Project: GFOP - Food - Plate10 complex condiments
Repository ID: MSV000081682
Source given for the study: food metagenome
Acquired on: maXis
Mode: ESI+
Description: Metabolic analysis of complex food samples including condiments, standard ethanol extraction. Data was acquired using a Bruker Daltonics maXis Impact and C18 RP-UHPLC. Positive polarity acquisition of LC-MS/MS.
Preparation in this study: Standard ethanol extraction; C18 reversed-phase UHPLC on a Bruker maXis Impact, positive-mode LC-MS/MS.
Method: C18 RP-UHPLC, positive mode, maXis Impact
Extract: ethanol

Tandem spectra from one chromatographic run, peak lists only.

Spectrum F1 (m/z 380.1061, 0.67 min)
mass,norm. int.
146.0208,22
149.0603,21
155.0271,36
164.0351,30
167.0705,29
191.0383,114
200.0443,234
201.0547,31
203.0524,1000
204.0556,34
209.0512,34
219.0204,23
237.0271,25

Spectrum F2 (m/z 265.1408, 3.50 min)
mass,norm. int.
263.1260,101
265.1405,1000

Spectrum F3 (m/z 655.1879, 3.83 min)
mass,norm. int.
332.0536,23
347.0764,1000
348.0802,196
385.1450,165
386.1510,21
387.1655,21
401.1562,32

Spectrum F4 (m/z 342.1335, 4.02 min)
mass,norm. int.
91.0542,313
95.0845,129
97.0302,82
105.0344,58
109.0991,72
137.0589,88
137.0950,184
177.0535,90
179.0388,97
179.0703,121
204.0641,85
205.0487,1000
206.0513,123
219.0690,62
223.0610,162
251.1039,476
267.1029,87
279.1001,394
299.0907,59
307.1003,194
325.1085,292
342.1328,277

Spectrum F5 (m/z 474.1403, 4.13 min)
mass,norm. int.
317.0664,35
344.0522,273
345.0559,54
359.0763,1000
360.0792,232
361.0803,31

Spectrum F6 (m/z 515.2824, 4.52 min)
mass,norm. int.
353.2267,39
497.2702,23
513.2655,90
515.2825,1000

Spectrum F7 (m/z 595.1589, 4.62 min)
mass,norm. int.
119.0471,24
147.0445,211
155.1178,24
163.0372,50
204.1013,236
234.1116,31
275.1766,44
292.1997,135
308.2000,114
309.0723,1000
310.0773,216
311.1902,26
327.0830,23
436.2237,69
437.2054,23
438.2336,81
454.2332,396

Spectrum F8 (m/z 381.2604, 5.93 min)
mass,norm. int.
203.0516,289
381.2612,1000

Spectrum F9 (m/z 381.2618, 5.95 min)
mass,norm. int.
203.0520,302
204.0529,33
381.2610,1000

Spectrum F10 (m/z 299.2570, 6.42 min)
mass,norm. int.
88.0755,405
102.0931,381
106.0855,895
280.2602,452
284.2918,1000

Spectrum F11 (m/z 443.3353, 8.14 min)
mass,norm. int.
80.9485,74
203.0523,176
205.0651,46
443.3363,1000

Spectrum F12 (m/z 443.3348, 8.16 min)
mass,norm. int.
80.9502,73
203.0532,148
261.0167,55
443.3357,1000

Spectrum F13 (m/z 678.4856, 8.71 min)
mass,norm. int.
86.0956,43
125.0019,47
184.0732,1000
185.0760,42
203.0518,254
365.1029,42
678.4848,113

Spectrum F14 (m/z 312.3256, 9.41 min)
mass,norm. int.
88.0767,111
169.0655,40
310.3087,84
312.3279,1000

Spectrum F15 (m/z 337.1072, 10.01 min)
mass,norm. int.
88.0758,1000
337.1077,623

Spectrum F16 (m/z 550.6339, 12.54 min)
mass,norm. int.
550.6287,1000
